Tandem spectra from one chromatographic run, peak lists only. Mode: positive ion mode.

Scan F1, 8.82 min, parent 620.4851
115.075 / 39
115.112 / 38
173.157 / 66
186.119 / 38
475.377 / 41
597.871 / 39
609.423 / 38
611.969 / 116
612.470 / 55
616.936 / 91
617.290 / 38
617.430 / 77
617.933 / 56
618.403 / 52
618.437 / 88
618.483 / 55
618.940 / 55
620.482 / 999

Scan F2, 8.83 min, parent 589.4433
101.094 / 111
115.114 / 397
117.091 / 251
173.154 / 999
174.158 / 193
175.133 / 275
203.166 / 260
231.193 / 543
233.173 / 391
273.209 / 126
289.236 / 146
291.214 / 222
319.248 / 123
349.258 / 234
365.137 / 143
407.295 / 178
465.340 / 134
587.430 / 137

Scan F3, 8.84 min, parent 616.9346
115.112 / 107
117.089 / 90
173.153 / 77
217.083 / 72
222.146 / 55
231.201 / 48
287.248 / 48
365.138 / 57
598.455 / 74
608.421 / 121
608.925 / 79
611.973 / 219
612.472 / 99
612.932 / 109
613.425 / 151
613.929 / 120
614.989 / 61
616.934 / 999

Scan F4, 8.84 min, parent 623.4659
173.153 / 130
174.153 / 54
214.156 / 67
231.198 / 53
289.231 / 64
336.287 / 48
609.359 / 48
611.970 / 250
612.472 / 146
612.968 / 80
619.912 / 90
620.414 / 80
620.481 / 970
620.913 / 120
620.983 / 999
621.402 / 59
621.485 / 423
623.460 / 683

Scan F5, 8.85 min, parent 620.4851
115.112 / 24
173.153 / 54
231.198 / 17
347.280 / 20
597.949 / 28
598.452 / 20
608.920 / 19
611.972 / 90
612.472 / 68
612.968 / 25
616.931 / 102
617.434 / 110
617.935 / 113
618.382 / 22
618.445 / 64
618.505 / 21
618.932 / 24
620.484 / 999

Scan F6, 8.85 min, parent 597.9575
115.112 / 295
117.091 / 216
173.154 / 580
174.157 / 97
175.133 / 94
214.155 / 141
231.195 / 256
233.174 / 179
241.199 / 95
243.175 / 94
269.720 / 280
270.221 / 94
272.197 / 108
289.237 / 110
298.739 / 242
327.760 / 133
356.782 / 95
597.955 / 999

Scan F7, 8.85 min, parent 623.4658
115.112 / 59
173.153 / 79
231.194 / 54
232.196 / 32
233.179 / 41
427.326 / 31
597.954 / 78
598.454 / 39
611.969 / 108
612.470 / 131
612.979 / 46
619.917 / 92
620.412 / 158
620.483 / 999
620.985 / 939
621.413 / 53
621.485 / 539
623.462 / 616

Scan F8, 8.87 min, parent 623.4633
115.111 / 42
173.154 / 67
231.195 / 56
233.173 / 48
270.224 / 33
289.234 / 49
597.957 / 30
598.459 / 41
611.967 / 107
612.469 / 119
612.971 / 57
619.914 / 126
620.412 / 114
620.485 / 999
620.919 / 56
620.986 / 876
621.488 / 500
623.461 / 511

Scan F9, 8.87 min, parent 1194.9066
115.112 / 71
173.151 / 39
192.943 / 52
289.229 / 47
675.368 / 34
777.084 / 57
1178.879 / 32
1194.905 / 999

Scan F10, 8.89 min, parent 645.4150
173.170 / 68
305.093 / 65
311.365 / 62
478.298 / 65
589.393 / 62
611.424 / 999
611.924 / 439
612.429 / 269
612.926 / 139
613.414 / 65
633.976 / 65
642.490 / 125
642.816 / 76
642.978 / 175
643.138 / 76
643.398 / 79
643.908 / 65
645.411 / 68

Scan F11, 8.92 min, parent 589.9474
115.075 / 100
115.111 / 469
117.091 / 472
173.154 / 999
174.159 / 238
175.134 / 317
176.131 / 107
231.194 / 548
233.173 / 497
234.181 / 259
289.237 / 116
291.217 / 369
349.258 / 317
407.297 / 134
465.338 / 213
483.356 / 152
523.382 / 155
581.425 / 125

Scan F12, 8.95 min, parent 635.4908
115.112 / 133
117.094 / 71
269.732 / 71
307.738 / 68
317.220 / 65
327.759 / 65
328.254 / 68
347.277 / 68
369.297 / 68
395.361 / 74
501.839 / 65
510.917 / 82
577.416 / 76
612.461 / 68
626.975 / 139
627.487 / 79
627.978 / 88
635.491 / 999

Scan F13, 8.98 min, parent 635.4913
115.111 / 36
117.090 / 52
173.152 / 92
175.129 / 26
214.158 / 23
231.193 / 24
233.174 / 20
327.761 / 17
328.257 / 18
445.306 / 16
543.389 / 16
626.972 / 163
627.477 / 123
627.980 / 44
629.454 / 42
629.955 / 17
630.447 / 22
635.489 / 999

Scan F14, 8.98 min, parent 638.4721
115.111 / 65
117.091 / 159
173.153 / 164
175.131 / 46
231.192 / 50
233.176 / 76
289.236 / 54
299.243 / 61
626.975 / 244
627.472 / 172
627.979 / 84
628.473 / 81
629.451 / 67
629.955 / 72
635.488 / 926
635.987 / 999
636.491 / 358
638.467 / 627

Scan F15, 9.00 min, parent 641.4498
115.111 / 44
173.152 / 50
214.153 / 36
231.190 / 35
243.174 / 40
272.197 / 40
371.239 / 25
388.280 / 23
429.279 / 28
543.397 / 26
563.365 / 23
629.455 / 61
629.953 / 63
637.967 / 793
638.467 / 999
638.969 / 430
639.472 / 247
641.446 / 302

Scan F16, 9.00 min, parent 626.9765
115.110 / 475
117.089 / 302
159.138 / 155
173.154 / 545
231.194 / 334
232.200 / 190
233.174 / 327
251.186 / 151
269.720 / 229
270.220 / 151
272.196 / 134
289.240 / 204
298.740 / 288
327.761 / 429
600.425 / 134
624.794 / 158
625.454 / 134
626.973 / 999

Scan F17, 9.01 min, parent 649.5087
115.112 / 42
117.096 / 43
173.155 / 44
174.155 / 41
289.236 / 36
290.228 / 33
337.103 / 188
338.109 / 55
637.438 / 36
640.990 / 43
641.995 / 33
645.948 / 128
646.452 / 170
646.958 / 120
647.415 / 35
647.460 / 53
647.950 / 32
649.503 / 999

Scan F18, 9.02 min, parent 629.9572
115.112 / 581
117.091 / 251
173.153 / 969
214.154 / 194
231.196 / 423
233.174 / 289
241.195 / 164
243.177 / 281
269.720 / 483
289.236 / 172
298.738 / 325
301.218 / 289
309.226 / 169
327.758 / 210
626.973 / 999
627.474 / 972
627.976 / 527
629.955 / 374

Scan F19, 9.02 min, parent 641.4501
115.111 / 44
173.152 / 47
174.159 / 20
175.131 / 24
214.154 / 44
231.196 / 22
243.176 / 30
272.700 / 20
369.261 / 25
629.455 / 58
629.956 / 38
630.450 / 54
630.954 / 23
637.968 / 930
638.469 / 999
638.970 / 542
639.471 / 191
641.447 / 269

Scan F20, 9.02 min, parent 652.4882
173.152 / 71
176.074 / 50
233.175 / 86
337.103 / 341
338.104 / 77
626.984 / 86
629.967 / 61
640.981 / 61
641.489 / 54
641.995 / 71
648.429 / 67
648.935 / 67
649.444 / 161
649.504 / 999
649.943 / 134
650.005 / 746
650.508 / 489
652.483 / 429

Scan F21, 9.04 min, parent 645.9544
116.116 / 44
117.088 / 87
173.153 / 83
233.176 / 52
252.874 / 39
578.492 / 41
579.345 / 45
626.969 / 41
637.440 / 163
637.941 / 71
640.994 / 104
641.048 / 42
641.489 / 86
641.947 / 64
642.450 / 139
642.952 / 104
643.465 / 58
645.955 / 999

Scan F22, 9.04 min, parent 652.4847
115.110 / 102
117.091 / 48
173.155 / 76
233.175 / 34
337.104 / 210
559.583 / 31
626.974 / 41
627.470 / 35
640.994 / 120
641.494 / 38
641.991 / 33
648.934 / 64
649.432 / 50
649.503 / 999
649.941 / 62
650.006 / 773
650.510 / 302
652.483 / 390

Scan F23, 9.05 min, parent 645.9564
115.111 / 76
117.090 / 66
173.155 / 93
233.175 / 56
291.216 / 39
618.416 / 43
626.968 / 51
637.440 / 89
637.942 / 94
638.455 / 64
640.985 / 94
641.487 / 64
641.951 / 139
642.455 / 146
642.950 / 64
643.451 / 44
643.497 / 48
645.952 / 999

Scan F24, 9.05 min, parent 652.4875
115.112 / 93
117.091 / 46
173.151 / 116
231.193 / 43
337.101 / 84
338.114 / 37
626.978 / 56
627.479 / 34
641.491 / 160
641.996 / 62
648.927 / 76
649.433 / 57
649.504 / 847
650.006 / 999
650.071 / 45
650.128 / 34
650.506 / 567
652.484 / 559

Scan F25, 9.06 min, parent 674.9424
107.080 / 102
173.153 / 162
269.715 / 106
298.739 / 102
337.104 / 242
365.134 / 310
640.442 / 999
640.945 / 757
641.446 / 196
641.976 / 157
655.463 / 102
663.464 / 111
665.473 / 123
671.496 / 106
671.930 / 102
672.005 / 183
672.499 / 208
672.992 / 140

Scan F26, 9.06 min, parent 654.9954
134.094 / 42
158.959 / 44
173.154 / 47
175.130 / 44
309.141 / 42
337.098 / 149
338.117 / 47
626.978 / 61
627.483 / 42
651.057 / 46
651.508 / 70
651.979 / 894
652.413 / 47
652.481 / 999
652.616 / 61
652.921 / 56
652.985 / 456
653.487 / 186

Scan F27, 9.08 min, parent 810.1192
115.075 / 82
115.112 / 249
173.155 / 288
176.142 / 78
203.163 / 97
233.178 / 101
289.243 / 82
291.216 / 89
298.736 / 97
337.098 / 171
416.726 / 89
632.158 / 82
639.432 / 82
640.444 / 303
640.938 / 299
657.955 / 93
707.882 / 89
810.117 / 999

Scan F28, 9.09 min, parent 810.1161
115.077 / 131
115.111 / 314
117.089 / 136
173.155 / 183
173.786 / 131
175.154 / 131
191.171 / 141
206.135 / 136
260.185 / 141
289.238 / 178
640.444 / 481
640.943 / 288
641.455 / 293
725.747 / 136
771.375 / 120
808.306 / 120
808.608 / 204
810.118 / 999

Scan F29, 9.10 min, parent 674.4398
173.151 / 68
251.163 / 80
337.099 / 123
365.137 / 157
490.295 / 77
521.214 / 77
640.442 / 999
640.946 / 581
641.448 / 252
641.948 / 114
642.449 / 68
654.925 / 101
655.439 / 71
659.027 / 74
672.001 / 114
672.349 / 77
672.506 / 129
674.443 / 252

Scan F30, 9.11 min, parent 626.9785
115.112 / 234
117.092 / 141
173.154 / 798
175.133 / 117
214.155 / 116
231.195 / 318
233.174 / 193
241.200 / 101
243.176 / 130
269.719 / 341
272.197 / 163
289.238 / 120
298.741 / 281
299.242 / 98
301.218 / 109
327.760 / 184
356.783 / 118
626.976 / 999

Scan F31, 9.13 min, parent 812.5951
99.080 / 47
115.111 / 63
117.089 / 60
173.153 / 118
175.132 / 63
337.096 / 63
365.129 / 52
384.936 / 48
640.945 / 72
641.451 / 60
801.078 / 58
801.621 / 53
809.615 / 999
810.117 / 958
810.446 / 47
810.616 / 531
810.700 / 55
812.594 / 702

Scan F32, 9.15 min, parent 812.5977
115.110 / 147
117.090 / 125
157.117 / 59
173.153 / 161
175.130 / 75
214.158 / 59
231.193 / 174
233.175 / 77
255.227 / 57
349.254 / 84
366.149 / 93
640.943 / 102
801.589 / 97
809.611 / 725
810.115 / 999
810.207 / 102
810.617 / 566
812.589 / 845

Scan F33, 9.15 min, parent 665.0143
117.091 / 398
173.153 / 189
174.151 / 189
175.136 / 175
199.170 / 203
205.046 / 175
231.200 / 398
283.269 / 175
291.220 / 161
457.356 / 168
563.381 / 237
656.496 / 314
656.992 / 217
657.491 / 251
662.487 / 433
662.909 / 168
663.497 / 258
665.008 / 999

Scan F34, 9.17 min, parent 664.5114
115.111 / 52
116.119 / 44
117.089 / 97
173.154 / 160
175.136 / 73
270.212 / 47
398.266 / 42
488.322 / 44
621.418 / 61
655.989 / 152
656.506 / 86
656.997 / 50
657.130 / 42
659.150 / 44
661.452 / 71
661.608 / 47
662.503 / 49
664.507 / 999

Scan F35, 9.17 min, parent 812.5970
115.112 / 71
117.092 / 83
157.119 / 37
173.155 / 195
174.154 / 54
175.132 / 49
231.190 / 63
255.163 / 37
365.137 / 57
371.239 / 47
800.969 / 34
801.612 / 39
809.615 / 652
810.003 / 40
810.115 / 999
810.267 / 43
810.615 / 551
812.592 / 829

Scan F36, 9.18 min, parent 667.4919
115.110 / 69
117.091 / 84
173.153 / 149
174.158 / 31
233.175 / 36
269.715 / 55
289.234 / 33
299.243 / 36
356.785 / 33
655.996 / 88
656.497 / 109
656.992 / 59
658.470 / 45
664.396 / 35
664.511 / 999
665.012 / 911
665.513 / 628
667.490 / 732

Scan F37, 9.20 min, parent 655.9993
115.111 / 156
117.092 / 144
135.110 / 103
173.153 / 419
231.196 / 321
231.230 / 107
233.175 / 136
241.200 / 107
269.716 / 210
270.221 / 181
272.195 / 160
289.232 / 218
298.743 / 210
327.758 / 164
337.110 / 152
356.791 / 148
385.810 / 111
655.996 / 999

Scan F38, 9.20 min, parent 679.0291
147.049 / 99
173.157 / 94
264.268 / 167
294.320 / 94
312.992 / 107
320.757 / 129
332.869 / 103
337.106 / 506
338.119 / 214
365.137 / 999
366.139 / 545
367.138 / 120
477.390 / 111
674.955 / 99
675.483 / 210
675.967 / 206
677.445 / 309
679.025 / 926

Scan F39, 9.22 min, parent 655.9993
115.111 / 179
117.091 / 77
173.154 / 267
214.152 / 77
231.195 / 272
233.171 / 134
243.173 / 77
269.721 / 237
272.197 / 54
289.237 / 72
298.737 / 167
299.240 / 81
301.213 / 89
307.743 / 53
327.762 / 125
347.280 / 57
366.291 / 57
655.995 / 999

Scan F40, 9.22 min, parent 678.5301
115.109 / 78
173.155 / 115
199.136 / 81
262.322 / 78
337.104 / 278
338.103 / 115
365.136 / 575
366.138 / 94
640.960 / 115
666.967 / 78
670.006 / 78
671.803 / 81
674.972 / 237
675.470 / 425
675.623 / 87
675.975 / 412
676.979 / 122
678.523 / 999

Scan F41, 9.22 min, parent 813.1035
115.077 / 50
115.112 / 115
117.091 / 95
173.152 / 309
175.131 / 47
231.198 / 54
233.173 / 115
289.236 / 55
311.218 / 47
347.269 / 46
365.135 / 59
801.098 / 49
809.612 / 752
809.993 / 56
810.115 / 999
810.620 / 832
811.121 / 433
813.094 / 613

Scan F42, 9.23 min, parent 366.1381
132.987 / 117
133.083 / 112
141.114 / 123
151.095 / 112
160.951 / 123
175.149 / 112
219.048 / 123
243.098 / 218
252.868 / 123
254.873 / 112
348.307 / 112
366.137 / 999

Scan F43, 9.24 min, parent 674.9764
115.112 / 224
173.153 / 158
253.143 / 75
280.182 / 89
300.040 / 66
337.104 / 177
365.133 / 429
505.422 / 66
666.454 / 72
669.480 / 75
670.008 / 136
670.509 / 108
670.966 / 376
671.473 / 210
671.971 / 163
672.475 / 125
672.526 / 86
674.972 / 999

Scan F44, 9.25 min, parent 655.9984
115.112 / 234
117.091 / 98
173.154 / 523
175.132 / 65
231.195 / 235
232.197 / 75
233.174 / 123
241.199 / 80
243.176 / 59
269.721 / 182
270.222 / 66
272.197 / 88
289.236 / 151
298.741 / 188
299.241 / 87
327.760 / 107
356.782 / 73
655.997 / 999

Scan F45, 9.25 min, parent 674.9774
115.114 / 180
117.091 / 224
173.153 / 273
231.197 / 95
337.103 / 168
347.277 / 80
365.137 / 392
637.393 / 73
666.459 / 154
666.958 / 90
667.444 / 66
670.468 / 122
670.512 / 115
670.966 / 249
671.477 / 417
671.967 / 171
672.491 / 107
674.974 / 999

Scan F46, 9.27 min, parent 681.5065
117.091 / 49
173.153 / 80
337.104 / 44
365.136 / 130
366.135 / 58
655.991 / 54
656.488 / 33
670.015 / 59
670.517 / 43
677.445 / 44
677.952 / 96
678.449 / 84
678.526 / 999
678.956 / 58
679.027 / 838
679.450 / 46
679.527 / 405
681.503 / 420

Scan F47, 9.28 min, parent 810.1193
115.111 / 124
117.091 / 90
173.152 / 202
174.155 / 59
175.135 / 51
231.195 / 70
232.198 / 28
233.176 / 52
291.220 / 36
347.275 / 42
365.132 / 55
369.258 / 27
669.464 / 42
669.966 / 48
801.399 / 25
807.328 / 27
808.172 / 26
810.114 / 999

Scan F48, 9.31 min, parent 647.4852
115.076 / 176
115.112 / 431
117.091 / 410
173.153 / 999
174.154 / 150
175.132 / 280
176.133 / 114
231.193 / 799
232.193 / 125
233.175 / 270
289.236 / 153
291.214 / 311
337.103 / 426
347.281 / 153
349.254 / 169
465.340 / 337
581.425 / 119
639.471 / 148

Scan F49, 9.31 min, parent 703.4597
262.197 / 86
285.814 / 89
297.274 / 89
298.733 / 89
301.906 / 86
365.139 / 525
429.078 / 86
449.339 / 86
669.464 / 835
669.965 / 999
670.468 / 369
670.977 / 127
683.993 / 86
700.034 / 82
700.527 / 101
701.021 / 179
701.197 / 93
701.516 / 82

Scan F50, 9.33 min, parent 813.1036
115.111 / 189
117.091 / 180
173.152 / 352
174.156 / 58
185.136 / 61
231.195 / 80
233.173 / 65
234.183 / 70
369.262 / 80
371.238 / 121
669.466 / 74
801.596 / 61
802.089 / 82
809.616 / 796
810.116 / 999
810.618 / 831
811.119 / 178
813.092 / 827

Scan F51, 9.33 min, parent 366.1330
150.036 / 98
151.097 / 75
211.094 / 93
236.734 / 112
243.098 / 233
294.132 / 89
366.138 / 999

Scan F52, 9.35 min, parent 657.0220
115.112 / 448
117.091 / 258
173.154 / 999
174.155 / 137
175.133 / 178
214.154 / 130
231.194 / 425
233.175 / 184
243.175 / 153
269.719 / 365
270.219 / 171
272.196 / 148
289.237 / 199
298.738 / 182
327.757 / 186
330.236 / 133
356.780 / 156
405.319 / 148

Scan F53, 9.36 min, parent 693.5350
107.970 / 44
117.092 / 62
141.112 / 67
173.152 / 124
175.955 / 49
226.948 / 44
229.155 / 44
241.191 / 47
298.307 / 44
301.226 / 44
331.242 / 44
357.296 / 47
685.014 / 73
685.526 / 67
686.035 / 65
686.506 / 45
690.477 / 49
693.528 / 999

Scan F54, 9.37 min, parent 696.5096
117.091 / 129
173.149 / 168
175.132 / 83
233.180 / 83
269.720 / 62
291.214 / 69
294.317 / 64
347.284 / 83
385.819 / 60
465.334 / 67
601.273 / 67
685.019 / 90
693.530 / 999
693.653 / 83
694.029 / 769
694.531 / 373
694.699 / 76
696.513 / 495

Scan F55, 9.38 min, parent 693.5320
115.111 / 52
117.091 / 52
151.115 / 21
155.085 / 20
173.153 / 126
174.157 / 25
175.130 / 44
231.194 / 30
233.175 / 64
283.259 / 21
337.272 / 24
360.862 / 29
685.020 / 85
685.517 / 78
686.521 / 22
688.496 / 28
692.012 / 21
693.532 / 999

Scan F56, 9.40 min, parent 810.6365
115.113 / 487
117.091 / 553
173.155 / 999
174.155 / 318
175.132 / 323
176.136 / 205
231.196 / 430
233.173 / 461
241.210 / 148
255.237 / 287
257.243 / 143
344.902 / 148
365.136 / 374
367.138 / 189
371.235 / 159
429.279 / 169
484.366 / 205
802.112 / 200

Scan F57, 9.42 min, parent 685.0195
115.114 / 155
117.090 / 299
173.153 / 401
176.132 / 114
214.155 / 153
231.195 / 386
233.175 / 132
241.202 / 123
298.739 / 194
299.242 / 153
301.221 / 155
327.761 / 114
347.264 / 111
356.776 / 138
359.255 / 138
676.492 / 120
683.176 / 129
685.014 / 999

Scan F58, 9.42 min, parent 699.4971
173.154 / 35
233.173 / 21
687.499 / 21
688.494 / 21
696.008 / 438
696.512 / 999
697.012 / 343
697.513 / 105
699.489 / 192

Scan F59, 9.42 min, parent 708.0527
115.113 / 117
116.122 / 122
118.093 / 99
173.154 / 212
175.146 / 117
199.140 / 122
281.268 / 99
282.283 / 113
365.135 / 999
467.830 / 104
555.425 / 104
704.003 / 140
704.502 / 239
704.872 / 126
705.001 / 203
705.490 / 117
706.164 / 131
708.051 / 869

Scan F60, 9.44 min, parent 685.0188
115.112 / 189
117.090 / 215
173.154 / 446
175.133 / 120
231.195 / 309
233.176 / 128
241.198 / 80
269.718 / 253
270.221 / 125
289.237 / 125
298.739 / 116
299.239 / 106
327.763 / 82
328.258 / 94
356.779 / 189
414.823 / 102
682.836 / 109
685.014 / 999

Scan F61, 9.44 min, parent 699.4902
115.112 / 31
173.152 / 54
243.173 / 23
369.261 / 23
371.243 / 21
687.499 / 29
687.999 / 36
695.533 / 23
696.009 / 610
696.510 / 999
697.012 / 587
697.514 / 154
699.489 / 282

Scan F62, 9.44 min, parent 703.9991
117.091 / 171
173.156 / 100
175.133 / 163
231.200 / 123
233.184 / 100
241.203 / 85
365.135 / 546
366.131 / 134
369.792 / 100
696.619 / 115
698.851 / 93
699.037 / 156
699.986 / 353
700.492 / 215
701.002 / 145
701.523 / 130
702.271 / 89
703.992 / 999

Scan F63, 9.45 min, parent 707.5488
115.110 / 85
117.091 / 38
173.152 / 33
175.132 / 28
231.195 / 27
233.175 / 28
289.233 / 29
347.282 / 27
365.133 / 246
366.142 / 59
699.032 / 54
700.037 / 39
703.996 / 189
704.494 / 231
704.994 / 183
705.499 / 79
706.008 / 39
707.546 / 999

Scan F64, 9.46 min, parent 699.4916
115.112 / 37
173.154 / 74
214.155 / 27
243.177 / 36
687.491 / 26
687.991 / 22
696.008 / 670
696.510 / 999
697.010 / 608
697.511 / 154
699.489 / 243

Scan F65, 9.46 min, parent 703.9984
106.076 / 68
173.153 / 205
174.155 / 71
175.130 / 98
233.169 / 98
271.131 / 68
338.726 / 68
365.133 / 467
366.134 / 93
694.180 / 79
695.181 / 71
695.467 / 101
699.026 / 85
699.492 / 71
699.984 / 306
700.492 / 407
700.993 / 175
703.994 / 999

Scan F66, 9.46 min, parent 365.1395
107.962 / 30
183.104 / 27
184.884 / 24
226.951 / 26
243.090 / 26
244.108 / 29
250.883 / 30
365.134 / 999

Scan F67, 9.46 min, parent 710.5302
117.090 / 57
173.153 / 98
327.762 / 31
336.954 / 27
365.133 / 218
366.140 / 89
551.336 / 34
685.004 / 40
699.534 / 38
706.470 / 43
706.965 / 88
707.473 / 154
707.544 / 999
707.971 / 60
708.045 / 868
708.485 / 29
708.550 / 413
710.526 / 412

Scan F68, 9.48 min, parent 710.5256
115.111 / 52
117.091 / 62
173.154 / 59
175.132 / 55
365.136 / 147
366.137 / 60
685.013 / 55
685.522 / 35
699.034 / 59
700.031 / 34
706.973 / 86
707.471 / 45
707.546 / 999
707.969 / 80
708.047 / 659
708.491 / 45
708.548 / 398
710.526 / 233

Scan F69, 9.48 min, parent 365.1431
107.964 / 439
127.113 / 658
129.989 / 999
179.091 / 463
243.100 / 487
282.092 / 585

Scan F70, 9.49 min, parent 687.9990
115.112 / 255
117.091 / 175
173.154 / 645
214.154 / 83
231.195 / 402
233.174 / 224
243.173 / 96
269.721 / 200
272.197 / 93
289.236 / 158
298.739 / 188
301.218 / 105
327.762 / 162
356.782 / 116
685.018 / 999
685.519 / 901
686.022 / 579
687.994 / 254

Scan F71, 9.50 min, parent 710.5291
115.111 / 49
117.089 / 98
173.153 / 47
231.198 / 51
233.178 / 38
365.134 / 91
366.139 / 47
685.523 / 39
699.535 / 33
700.534 / 36
706.972 / 116
707.477 / 116
707.546 / 878
707.982 / 59
708.049 / 999
708.468 / 38
708.548 / 390
710.526 / 399

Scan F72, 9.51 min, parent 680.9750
115.113 / 306
117.090 / 351
173.153 / 999
174.157 / 177
175.135 / 137
231.193 / 519
233.173 / 344
269.718 / 245
270.220 / 154
298.738 / 506
327.761 / 250
337.103 / 349
338.100 / 147
356.780 / 215
365.137 / 557
463.372 / 152
678.508 / 240
679.005 / 248

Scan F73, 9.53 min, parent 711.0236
115.112 / 71
173.151 / 62
291.214 / 38
365.134 / 143
366.138 / 91
686.016 / 40
686.534 / 37
699.032 / 45
700.031 / 62
706.971 / 79
707.473 / 102
707.546 / 476
707.972 / 60
708.050 / 999
708.474 / 45
708.548 / 606
709.052 / 146
711.031 / 219

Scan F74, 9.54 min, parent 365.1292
109.104 / 874
133.079 / 957
135.119 / 999
243.103 / 832
245.842 / 791
307.280 / 791
363.190 / 957

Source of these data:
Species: Homo sapiens
MS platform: maXis
Study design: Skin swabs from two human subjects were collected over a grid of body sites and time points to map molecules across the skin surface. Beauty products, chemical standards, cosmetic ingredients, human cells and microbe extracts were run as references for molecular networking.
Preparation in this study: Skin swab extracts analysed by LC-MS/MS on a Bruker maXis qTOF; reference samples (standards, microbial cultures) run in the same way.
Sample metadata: material: skin swab
Title: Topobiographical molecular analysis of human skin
